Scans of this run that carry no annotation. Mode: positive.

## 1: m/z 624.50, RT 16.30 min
strong (>30%): 610.185 355.067 611.187 617.362 337.270 616.170 361.275 603.298 612.184
medium (5-30%): 613.184 621.305 356.071 604.305 605.366

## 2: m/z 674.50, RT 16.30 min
strong (>30%): 661.387 659.256 671.461 674.500 663.386 661.250 671.306 616.178 660.255 662.397 657.347 655.351
medium (5-30%): 659.318 532.286

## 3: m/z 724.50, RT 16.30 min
strong (>30%): 709.419 705.407 710.413
medium (5-30%): 703.570 184.073 706.429 703.398 701.380 717.211 715.389 722.431 707.436 711.395 532.291

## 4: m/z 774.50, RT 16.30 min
strong (>30%): 772.538 532.280 754.426 763.414 751.454 750.465 771.362 759.214 770.430 752.462 758.221
medium (5-30%): 769.431 343.077 762.558

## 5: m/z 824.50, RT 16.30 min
strong (>30%): 532.280 816.576 812.535 820.409 818.590 801.413 822.414 817.581 807.409 516.303 814.557
medium (5-30%): 804.693 503.313 813.565

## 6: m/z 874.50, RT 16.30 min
strong (>30%): 857.380 532.282 859.408 855.512 860.591 516.313 853.438 862.507 867.573 858.375
medium (5-30%): 867.476 865.481 854.475 856.550

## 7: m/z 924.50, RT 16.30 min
strong (>30%): 532.282 904.628 533.283 920.484 905.484 915.315
medium (5-30%): 921.505 516.309 913.459 907.435 909.438 922.409 907.226 902.258

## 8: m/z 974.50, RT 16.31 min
strong (>30%): 532.279 972.568 952.447 951.459 533.287 968.383 965.544 970.585 964.476 516.315 969.588 962.649 956.469 963.540

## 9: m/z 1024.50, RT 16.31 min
strong (>30%): 532.287 533.290 1015.367 1016.990 1016.363 1020.563 1002.590 1013.553 1006.023 1008.911 1022.589 1012.552 1019.604 1016.728

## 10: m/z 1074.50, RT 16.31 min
strong (>30%): 532.275 1056.403 1062.729 1051.343 1057.285 1064.044 1054.617 1069.407 1055.068 1054.064 516.306
medium (5-30%): 1067.565 1058.652 1063.742

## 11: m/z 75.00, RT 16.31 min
strong (>30%): 59.048 69.044
medium (5-30%): 53.002 61.027 60.046 70.063 72.078 58.037 53.038
weak (<5%): 65.039 54.003 51.020 73.063 68.050

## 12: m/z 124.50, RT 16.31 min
strong (>30%): 118.083 58.063
medium (5-30%): 59.071 65.037 121.027 77.036 59.047 79.052 57.070 72.080 122.097 117.070 67.054 53.038

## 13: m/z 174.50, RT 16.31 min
strong (>30%): 158.155 135.045 91.055 149.024 77.040 121.030 107.050 65.040 105.069 115.054 81.070 67.054 93.062 73.066

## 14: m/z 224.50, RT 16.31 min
strong (>30%): 205.158 149.024
medium (5-30%): 165.056 207.171 219.177 220.184 177.055 93.071 203.141 206.164 177.127 129.071 73.066 95.085

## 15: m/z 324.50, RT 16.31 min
strong (>30%): 167.032 312.325 295.228 319.175 315.175 125.021 169.046 314.341 197.925 304.305 302.302 277.218 241.106 279.232

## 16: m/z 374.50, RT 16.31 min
strong (>30%): 353.205 257.071 149.021 371.270 372.299 351.188 85.027 354.212
medium (5-30%): 353.137 370.294 135.116 359.158 358.285 157.100

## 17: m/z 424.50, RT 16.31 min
strong (>30%): 415.119 185.115 408.288 409.145 373.153 273.068 399.279 357.278 417.207 421.245 409.276 416.123 112.894 413.241

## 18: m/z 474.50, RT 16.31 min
strong (>30%): 184.073
medium (5-30%): 104.105 185.076 445.121 453.167 311.257 341.016 464.296
weak (<5%): 86.095 429.088 446.116 124.998 465.121 257.226

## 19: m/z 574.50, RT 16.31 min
strong (>30%): 559.197 337.270 464.284 560.202 561.284
medium (5-30%): 567.266 563.311 338.278 571.278 441.100 551.281 465.288 553.288 569.304

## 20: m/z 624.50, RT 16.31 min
strong (>30%): 616.175 610.184 611.182 355.068 617.369 617.179 612.182 361.273
medium (5-30%): 603.292 337.272 615.333 618.357 532.285 356.071

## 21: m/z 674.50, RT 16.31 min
strong (>30%): 661.393 616.178 659.259 674.505 654.133 663.407 662.398 659.319 661.270
medium (5-30%): 671.464 532.281 654.373 131.069 669.328

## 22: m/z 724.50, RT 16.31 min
strong (>30%): 709.406 705.417 710.410 703.578
medium (5-30%): 706.414 711.395 184.075 701.377 712.463 713.407 707.412 708.418 655.134 704.574

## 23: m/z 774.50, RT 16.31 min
strong (>30%): 772.527 758.225 756.541 755.431 532.272
medium (5-30%): 760.204 754.427 750.442 768.495 769.507 759.197 750.950 343.074 751.611

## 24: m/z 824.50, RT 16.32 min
strong (>30%): 816.556 532.286 804.446 807.571 516.305 817.569 533.285 807.453 810.511
medium (5-30%): 806.452 820.462 815.432 813.511 503.304

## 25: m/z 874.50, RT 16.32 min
strong (>30%): 532.277 577.523 857.384 867.424 850.785 858.375 860.588 853.799 603.538 616.175 861.583 343.075 869.433 852.795

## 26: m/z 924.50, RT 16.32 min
strong (>30%): 917.355 532.278 907.417 921.524 901.469 911.359 919.078 905.642 914.547 920.526 908.457 916.562 533.298 903.564

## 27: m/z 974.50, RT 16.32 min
strong (>30%): 532.281 965.546 969.598 967.306 966.113 960.971 970.539 963.493 953.511 957.530 533.284 966.553 972.973 416.220

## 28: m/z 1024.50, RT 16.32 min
strong (>30%): 532.275 1013.599 1009.584 1012.689 1022.638 702.370 1004.541 416.214 1002.670 1001.468 1014.543
medium (5-30%): 1020.655 1011.606 1015.619

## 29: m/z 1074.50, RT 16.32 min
strong (>30%): 532.283 1051.256 1064.499 1069.626 1072.642 416.216 1071.372 559.214 1068.366 516.306 1054.566 1071.862 1069.424 1066.617

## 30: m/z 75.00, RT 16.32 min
strong (>30%): 59.050
medium (5-30%): 69.045 53.003 56.051 61.030 72.081 55.055 53.041 60.081
weak (<5%): 61.043 70.066 51.021 67.053 65.037

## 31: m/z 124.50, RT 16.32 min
strong (>30%): 118.089 58.066 59.050
medium (5-30%): 65.039 59.074 73.066 91.054 77.040 72.081 93.034 93.057 92.052 119.091 120.080

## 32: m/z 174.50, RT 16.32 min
strong (>30%): 158.156 149.026 135.045 158.096
medium (5-30%): 105.071 163.039 163.121 135.108 73.063 172.109 121.030 152.144 162.114 161.099

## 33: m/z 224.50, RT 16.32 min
strong (>30%): 205.160 149.024 220.184 165.058
medium (5-30%): 206.168 159.065 91.056 217.113 222.123 214.254 219.176 93.071 207.169 177.058

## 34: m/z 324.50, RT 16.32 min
strong (>30%): 312.328 167.032 185.080 307.238 279.231 279.887 297.235 125.021 314.336 313.327 169.047 295.225 133.097 112.894

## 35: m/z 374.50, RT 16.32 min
strong (>30%): 353.206 257.073 371.274 372.305 351.194 149.023 357.280 354.214 355.220 353.138 151.098 85.028
medium (5-30%): 370.293 135.116

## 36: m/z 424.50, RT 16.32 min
strong (>30%): 408.287 415.120 409.156 415.265 409.284 422.276 417.206 119.085 295.109 419.216 255.087 409.234 416.130
medium (5-30%): 403.228

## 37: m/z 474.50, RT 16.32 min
strong (>30%): 184.073
medium (5-30%): 104.107 453.168 311.258 185.078 341.020 445.123
weak (<5%): 464.290 429.092 465.126 469.310 463.254 452.303 124.999

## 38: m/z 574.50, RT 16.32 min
strong (>30%): 559.199 337.271 464.281 560.201
medium (5-30%): 571.310 561.286 559.317 441.098 556.285 521.250 555.301 561.199 569.295 566.375

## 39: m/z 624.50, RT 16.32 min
strong (>30%): 616.173 617.179 610.182 611.178 355.068
medium (5-30%): 603.292 361.272 617.362 612.176 604.296 614.186 618.367 618.180 621.306

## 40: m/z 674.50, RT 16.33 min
strong (>30%): 661.393 616.182 659.262 654.132 617.174 671.313 662.397 663.395
medium (5-30%): 655.149 674.507 131.070 429.089 671.445 664.158

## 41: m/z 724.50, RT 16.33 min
strong (>30%): 709.418 705.412 710.408 706.413 703.566 184.070 707.413 701.397
medium (5-30%): 655.143 711.408 708.448 712.378 718.530 704.588

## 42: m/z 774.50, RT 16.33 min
strong (>30%): 772.540 751.444 759.227 758.225 754.440 758.383 532.282 756.559 760.205 750.439 771.411 762.576 768.476 459.280

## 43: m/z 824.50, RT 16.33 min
strong (>30%): 816.562 532.282 820.410 803.328 812.531 817.581 808.577 809.456 806.548 813.472 516.308 820.650 818.549 807.436

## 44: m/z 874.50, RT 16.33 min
strong (>30%): 857.379 860.591 532.280 859.383 516.311 862.185 616.173 852.795 858.592 855.469 617.177 865.572 857.571 872.778

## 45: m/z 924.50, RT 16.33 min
strong (>30%): 532.289 907.434 921.503 516.312 616.193 910.018 919.776 694.382 902.276 920.558 909.428 913.544 922.644 917.352

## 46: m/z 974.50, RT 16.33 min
strong (>30%): 532.275 966.552 616.172 969.530 970.584 965.607 963.527 533.293 967.152 971.555 962.538 516.306 970.786 967.017

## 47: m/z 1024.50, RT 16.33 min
strong (>30%): 532.278 1020.641 1015.376 616.178 1012.095 416.211 1005.545 1009.578 1013.609 1014.602 1016.364 1012.552 1002.281
medium (5-30%): 516.307

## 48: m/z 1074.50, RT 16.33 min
strong (>30%): 532.279 1070.106 1052.594 1068.617 1058.593 416.219 1070.813 1069.601 1069.469 1056.567 288.157 1051.600 1066.484 1067.402

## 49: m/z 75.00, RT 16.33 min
strong (>30%): 59.049
medium (5-30%): 69.046 61.029 53.004 60.049 65.038 70.065 53.035 54.000 60.082
weak (<5%): 73.067 71.992 58.063 56.056

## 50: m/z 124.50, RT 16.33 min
strong (>30%): 118.087 58.066
medium (5-30%): 59.049 65.039 114.093 59.073 72.082 73.065 93.060 119.092 108.082 77.037 58.031 121.031

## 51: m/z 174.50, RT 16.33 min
strong (>30%): 158.155 149.023 135.044 167.071 163.039 133.068 158.095
medium (5-30%): 93.068 164.136 77.039 121.029 162.116 107.049 135.085

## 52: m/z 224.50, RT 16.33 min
strong (>30%): 205.157 149.023 220.179 165.053 93.068
medium (5-30%): 217.107 219.173 145.100 208.156 214.254 159.068 77.037 73.064 157.095

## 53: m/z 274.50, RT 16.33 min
strong (>30%): 149.023
medium (5-30%): 150.026 256.299 205.084
weak (<5%): 121.027 265.178 255.188 201.048 270.284 251.199 57.069 133.099 235.160 179.105

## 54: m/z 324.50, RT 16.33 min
strong (>30%): 312.328 167.034 279.229 295.225 309.220 241.109 279.889 197.929 313.235 314.342 277.215 321.134 185.082 320.298

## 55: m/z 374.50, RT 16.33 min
strong (>30%): 353.208 371.273 351.196 372.312 257.074 357.277 357.130 149.023 352.205 353.139 370.298
medium (5-30%): 354.214 358.282 355.071

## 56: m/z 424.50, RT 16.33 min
strong (>30%): 409.149 408.290 357.279 409.286 415.123 273.065 359.258 385.302 413.290 410.161 415.249 255.084 221.088 343.076

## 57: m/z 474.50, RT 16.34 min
strong (>30%): 184.072
medium (5-30%): 104.107 185.075 445.119 341.017 464.293 429.087 311.255
weak (<5%): 469.291 465.302 457.269 470.334 124.999 147.064

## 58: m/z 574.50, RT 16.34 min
strong (>30%): 559.202 337.275 464.286 560.199
medium (5-30%): 551.279 561.302 441.101 560.353 556.282 571.296 553.300 465.289 561.210 566.383

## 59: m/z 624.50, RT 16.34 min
strong (>30%): 616.176 617.178
medium (5-30%): 610.184 617.358 603.291 361.272 618.178 611.187 355.066 612.178 614.175 619.325 557.164 618.369

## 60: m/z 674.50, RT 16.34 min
strong (>30%): 616.177 661.387 654.125 659.266 617.177
medium (5-30%): 674.507 661.265 655.146 671.307 663.409 610.144 672.137 657.347 660.271

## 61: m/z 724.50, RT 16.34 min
strong (>30%): 709.409 710.411 705.421 703.569 184.071
medium (5-30%): 655.137 717.214 722.414 707.412 704.586 701.143 711.407 616.180 715.336

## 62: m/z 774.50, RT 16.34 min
strong (>30%): 772.531 759.229 769.438 754.412 758.225 751.448 756.550 532.279 753.449 767.552 768.501 760.224 761.221 761.404

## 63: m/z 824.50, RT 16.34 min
strong (>30%): 532.279 816.569 806.567 820.447 804.494 616.173 809.437 819.379 473.210 807.576 814.375 818.547 808.436 815.521

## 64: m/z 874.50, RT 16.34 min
strong (>30%): 857.361 616.164 532.278 861.578 852.803 864.491 860.577 872.228 579.532 856.558 863.803 858.445 852.436 863.538

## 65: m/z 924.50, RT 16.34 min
strong (>30%): 532.288 616.175 907.447 516.305 676.425 917.369 914.435 905.606 922.013 916.524 904.621 470.571 908.433 617.184

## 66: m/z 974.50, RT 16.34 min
strong (>30%): 616.180 532.283 617.180 972.747 969.568 958.191 954.524 957.337 963.376 960.555 964.314 965.491 960.135 908.351

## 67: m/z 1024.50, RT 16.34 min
strong (>30%): 532.282 616.178 1009.469 1016.347 533.289 1017.477 1015.393 1015.582 1017.330 1010.467 1011.594 1011.488 1013.621 1008.602

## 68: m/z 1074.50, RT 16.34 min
strong (>30%): 532.287 1039.214 416.214 533.278 1071.542 1053.650 1071.284 1056.123 1064.266 1056.634 1064.515 1052.656 1058.594 1058.892

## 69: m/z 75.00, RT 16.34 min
strong (>30%): 59.049 69.044
medium (5-30%): 61.036 53.002 60.048 53.039 60.082 72.078 51.022 70.065
weak (<5%): 73.065 58.029 55.053 50.019

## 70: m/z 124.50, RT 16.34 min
strong (>30%): 118.088 58.066 59.073
medium (5-30%): 65.039 59.050 121.032 73.065 77.039 79.054 120.085 119.087 91.056 108.080 55.056

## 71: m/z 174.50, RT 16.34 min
strong (>30%): 158.155 149.023 135.045 133.064 135.104
medium (5-30%): 73.065 107.048 167.072 159.077 150.125 118.068 158.097 170.098 163.038

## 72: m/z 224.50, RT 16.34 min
strong (>30%): 205.158 149.024 165.055 159.065 220.182 93.069 91.054
medium (5-30%): 219.177 141.001 217.109 121.065 133.097 177.057 77.038

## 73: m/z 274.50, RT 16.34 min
strong (>30%): 149.024
medium (5-30%): 256.301 150.027 205.086
weak (<5%): 57.069 201.049 121.029 270.278 151.030 257.300 263.198 266.167 251.199 147.118

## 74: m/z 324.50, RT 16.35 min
strong (>30%): 167.035 312.326 185.085 295.233 129.020 302.303 314.347 135.117 319.173 197.930 317.117 287.210 319.308 279.197

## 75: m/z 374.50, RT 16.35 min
strong (>30%): 353.211 372.311 351.193 371.274 357.279 257.075 149.025 357.135
medium (5-30%): 135.118 353.144 370.297 355.169 354.209 358.284

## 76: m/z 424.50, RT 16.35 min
strong (>30%): 409.144 408.276 409.268 357.279 415.126 403.237 401.217 415.268 419.220 410.148 407.262 195.125 383.282 112.894

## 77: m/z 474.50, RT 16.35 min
strong (>30%): 184.074
medium (5-30%): 104.107 185.076 341.019 445.118 465.125 311.260 453.171 464.296
weak (<5%): 429.086 465.293 446.120 125.001 257.225

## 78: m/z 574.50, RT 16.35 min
strong (>30%): 559.201 337.275 560.205 464.283 441.107 561.284
medium (5-30%): 465.289 552.413 561.209 567.285 563.326 283.178 521.242 571.325

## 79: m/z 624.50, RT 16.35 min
strong (>30%): 616.178 617.182
medium (5-30%): 610.181 617.365 603.294 618.181 355.072 611.183 612.181 361.273 557.163 614.177
weak (<5%): 605.367 613.183

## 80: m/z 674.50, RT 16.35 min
strong (>30%): 616.175 654.129 617.179 661.389
medium (5-30%): 659.258 672.142 655.140 674.507 610.140 661.264 662.395 660.257 618.181 638.157

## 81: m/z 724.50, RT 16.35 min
strong (>30%): 705.419 709.418 655.138 710.417 703.563 706.419 711.390 184.073 703.372 701.134
medium (5-30%): 656.131 611.148 707.424 719.380

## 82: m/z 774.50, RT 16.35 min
strong (>30%): 772.548 754.421 750.464 616.185 532.284 759.225 760.218 757.387 769.442 768.513 758.221 459.278 759.389 770.536

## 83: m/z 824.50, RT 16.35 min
strong (>30%): 532.275 816.570 821.454 516.308 806.591 616.178 817.589 814.555 806.546 807.564 802.511 809.433 808.484 817.486

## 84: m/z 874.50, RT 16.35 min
strong (>30%): 532.275 857.353 616.182 860.590 863.450 858.340 857.453 617.179 655.494 855.573 867.490 872.243 856.542 861.530

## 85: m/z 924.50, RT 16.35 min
strong (>30%): 532.269 616.179 909.468 907.454 915.506 922.507 905.089 901.540 617.184 918.365 905.633 919.543 900.758 905.487

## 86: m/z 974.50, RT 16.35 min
strong (>30%): 616.179 617.178 532.280 970.477 963.384 952.483
medium (5-30%): 952.368 694.377 654.138 951.469 960.679 955.565 972.091 968.375

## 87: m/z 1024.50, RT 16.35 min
strong (>30%): 616.183 532.281 702.386 1016.401 1010.359 1015.381 1006.463 1004.465 1001.691 1007.310 1019.495 1022.738 1014.682 1011.876

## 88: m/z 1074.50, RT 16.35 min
strong (>30%): 1060.519 532.283 1060.358 1068.438 1055.080 1057.635 1053.584 1057.344 1056.392 1052.928 1061.452 1066.248 1062.502 1061.290

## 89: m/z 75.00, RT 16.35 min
strong (>30%): 59.048
medium (5-30%): 69.043 58.063 53.002 61.029 70.064 60.079 53.036 60.053 51.022
weak (<5%): 72.080 65.037 56.046 57.033

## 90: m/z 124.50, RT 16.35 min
strong (>30%): 118.085 58.064 59.048
medium (5-30%): 73.065 121.027 72.079 59.071 65.037 122.096 106.064 119.085 93.055 108.079 70.064

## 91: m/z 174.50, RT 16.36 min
strong (>30%): 149.022 135.042 158.150 135.101 121.026 162.107 167.069 107.048
medium (5-30%): 170.097 105.070 81.069 77.037 163.039 91.053

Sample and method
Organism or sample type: Homo sapiens
Instrument: TripleTOF 5600+
Method: SWATH positive mode
Material: serum
Clinical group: NASH with hepatocellular carcinoma
Title: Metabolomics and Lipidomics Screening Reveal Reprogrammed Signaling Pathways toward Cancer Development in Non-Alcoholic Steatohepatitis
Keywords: NASH, HCC, Cancer, Metabolomics
